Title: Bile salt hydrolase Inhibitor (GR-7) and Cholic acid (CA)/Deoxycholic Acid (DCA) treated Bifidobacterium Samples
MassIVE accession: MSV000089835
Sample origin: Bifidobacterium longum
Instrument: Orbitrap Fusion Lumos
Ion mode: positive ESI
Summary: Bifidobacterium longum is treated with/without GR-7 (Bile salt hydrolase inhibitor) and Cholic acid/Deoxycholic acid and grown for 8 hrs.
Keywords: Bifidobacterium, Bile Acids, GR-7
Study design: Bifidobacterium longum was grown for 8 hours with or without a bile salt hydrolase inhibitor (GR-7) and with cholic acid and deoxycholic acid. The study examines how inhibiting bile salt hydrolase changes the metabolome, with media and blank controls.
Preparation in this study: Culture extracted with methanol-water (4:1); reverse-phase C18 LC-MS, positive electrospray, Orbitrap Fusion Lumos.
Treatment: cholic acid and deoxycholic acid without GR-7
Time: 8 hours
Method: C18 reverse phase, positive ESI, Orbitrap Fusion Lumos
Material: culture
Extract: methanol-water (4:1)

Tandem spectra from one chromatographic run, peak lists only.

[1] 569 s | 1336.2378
Peak m/z:
237.8788 275.7103 290.0569 339.7391 470.3646 619.8062 799.5253 940.3066 1147.3326 1187.7859 1289.4952 1308.6500 1324.1195 1331.2014
Rel. Int.:
71.1 70.5 67.3 76.0 80.6 78.9 72.2 86.1 76.8 88.7 97.3 76.8 100.0 74.7

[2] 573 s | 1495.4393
Peak m/z:
268.1108 376.2695 395.1871 460.7005 683.6900 697.4457 1352.7985 1459.0870
Rel. Int.:
30.9 32.9 41.7 37.7 35.3 34.6 43.7 100.0

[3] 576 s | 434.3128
Peak m/z:
79.0936 123.0656 142.1477 209.1282 275.1749 292.2031 310.8145 365.4447 376.2603 377.2640 434.3134
Rel. Int.:
0.8 0.8 0.8 1.2 1.1 1.0 0.9 0.8 13.1 1.1 100.0

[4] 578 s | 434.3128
Peak m/z:
65.9844 66.9236 101.8587 106.0210 206.2588 216.7845 322.1068 346.9832 356.9495 376.2593 377.2628 403.7969 406.3663
Rel. Int.:
23.1 27.9 27.3 27.2 27.6 22.9 26.1 23.0 28.0 68.1 100.0 26.6 27.7

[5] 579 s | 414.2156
Peak m/z:
91.0542 94.9682 117.9612 119.0854 137.1388 142.9408 252.8416 354.4026
Rel. Int.:
3.8 3.4 3.4 100.0 2.7 2.9 3.2 2.9

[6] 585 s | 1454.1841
Peak m/z:
223.1952 247.0319 359.2883 386.1482 413.9286 430.3676 605.0243 756.5082 1393.4380 1403.1124 1404.2155 1422.9352 1448.4060 1451.7943
Rel. Int.:
28.4 31.4 29.8 28.9 29.4 34.5 28.7 30.0 100.0 48.8 55.1 48.4 61.9 34.1

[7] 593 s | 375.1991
Peak m/z:
141.0167 153.0164 157.0116 179.0520 180.0551 181.0476 197.0787 212.0814 213.0737 303.1892 320.1382 321.1317 345.1686 360.1936
Rel. Int.:
8.9 11.7 7.4 8.9 12.6 30.9 11.7 13.7 28.5 8.1 7.4 16.2 59.5 100.0

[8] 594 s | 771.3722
Peak m/z:
85.9246 99.1313 118.8960 123.1176 179.7903 197.2218 359.7332 397.1808 434.0292
Rel. Int.:
2.4 3.5 4.0 3.6 4.7 4.8 6.5 100.0 5.5

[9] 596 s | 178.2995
Peak m/z:
64.0044 91.0538 129.0674
Rel. Int.:
81.9 100.0 76.4

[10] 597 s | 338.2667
Peak m/z:
137.8162 326.1381 338.2668
Rel. Int.:
1.9 1.9 100.0

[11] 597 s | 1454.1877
Peak m/z:
299.1511 355.1819 383.7112 486.7099 602.2799 835.5230 1125.6727 1291.3984 1306.8728 1367.4136 1449.6610 1451.4210 1451.6271 1452.6302
Rel. Int.:
29.1 27.0 27.0 28.3 28.4 29.5 31.7 29.5 29.0 72.6 36.7 39.8 45.1 100.0

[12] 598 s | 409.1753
Peak m/z:
85.0094 100.9496 197.0793 294.1418 338.1696 409.1760
Rel. Int.:
2.9 2.7 3.2 3.2 3.1 100.0

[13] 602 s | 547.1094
Peak m/z:
86.0963 119.0854 120.0887 132.1018 132.9048 135.0807 416.2162 547.1089
Rel. Int.:
2.3 14.5 6.9 2.1 100.0 2.8 2.9 7.8

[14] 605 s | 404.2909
Peak m/z:
65.9521 76.0550 112.1118 377.1472 404.2903
Rel. Int.:
4.9 4.9 29.1 6.0 100.0

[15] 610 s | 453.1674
Peak m/z:
75.0553 129.1024 193.0820 212.0704 228.0024 231.9351 295.0350 296.7610 358.2005
Rel. Int.:
79.5 100.0 90.1 79.8 78.6 97.3 87.6 86.2 93.9

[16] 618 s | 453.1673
Peak m/z:
140.9567 221.2135 351.0284 453.1671
Rel. Int.:
5.9 6.8 5.4 100.0

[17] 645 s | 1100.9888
Peak m/z:
202.0988 288.2961 365.2188 405.6594 682.3626
Rel. Int.:
63.8 76.8 100.0 71.9 79.3

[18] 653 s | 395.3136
Peak m/z:
65.0972 66.9370 69.0320 90.0453 105.9324 108.9500 120.1335 224.1689 329.9903 342.3969 395.3133
Rel. Int.:
4.4 4.7 5.9 4.7 5.8 4.8 4.7 5.2 5.5 5.0 100.0

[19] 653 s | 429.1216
Peak m/z:
80.9477 82.9210 164.1421 180.8369 225.7460 237.9499 371.1628 389.1725 412.1900 425.8727 429.1219
Rel. Int.:
5.8 3.8 4.3 4.4 5.4 4.0 100.0 4.3 11.0 4.8 11.6

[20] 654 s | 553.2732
Peak m/z:
105.0334 116.9257 198.0805 266.9949 275.0654 290.0518 291.7654 400.8821 457.5425 495.2208
Rel. Int.:
18.9 2.3 2.2 2.1 2.1 3.0 2.5 2.3 2.5 100.0

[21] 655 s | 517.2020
Peak m/z:
116.1153 186.8742 202.8708 218.8413 378.3554 404.2288 418.0045 472.5370 517.2024
Rel. Int.:
2.8 3.0 3.3 3.4 3.3 3.6 3.1 3.4 100.0

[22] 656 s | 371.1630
Peak m/z:
80.8721 80.8978 95.1127 107.9313 110.8859 173.2076 281.8687 299.3467 300.9279 314.0923 371.1632
Rel. Int.:
2.2 2.1 2.3 2.4 2.5 2.2 2.6 2.4 2.6 2.5 100.0

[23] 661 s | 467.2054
Peak m/z:
84.0568 139.9247 198.9646 242.9542 311.0899 355.0799 400.9806 442.0687 467.2051
Rel. Int.:
1.3 1.4 14.4 7.7 14.5 24.4 1.2 1.5 100.0

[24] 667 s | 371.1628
Peak m/z:
103.1050 234.1003 258.7890 371.1633
Rel. Int.:
1.6 1.7 1.8 100.0

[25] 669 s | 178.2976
Peak m/z:
61.0175 86.9557 91.0542 111.1138
Rel. Int.:
79.3 72.9 100.0 70.1

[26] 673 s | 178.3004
Peak m/z:
91.0541 105.0593 109.0898 136.9160 140.1238
Rel. Int.:
100.0 84.9 71.4 79.1 73.0

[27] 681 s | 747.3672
Peak m/z:
83.0397 115.1089 126.8638 163.0281 244.1825 251.2567 280.8433 385.1813 426.2077 565.5661 603.8364 747.3722
Rel. Int.:
3.8 1.8 1.9 1.8 1.9 1.7 1.7 78.3 11.7 1.9 2.1 100.0

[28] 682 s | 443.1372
Peak m/z:
74.0757 103.9285 306.3833 385.1782 443.1378
Rel. Int.:
3.9 4.2 4.5 100.0 9.4

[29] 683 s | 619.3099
Peak m/z:
80.0751 124.8613 134.9366 138.9444 157.9147 312.0125 385.1790 613.5879 619.3093
Rel. Int.:
3.8 3.5 4.2 3.6 4.4 4.5 6.5 5.2 100.0

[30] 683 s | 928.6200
Peak m/z:
153.8928 174.1772 193.0157 230.1557 393.8583 469.9105 551.8676 782.6448 928.6230
Rel. Int.:
59.1 43.6 56.3 52.1 52.8 68.1 61.5 73.9 100.0
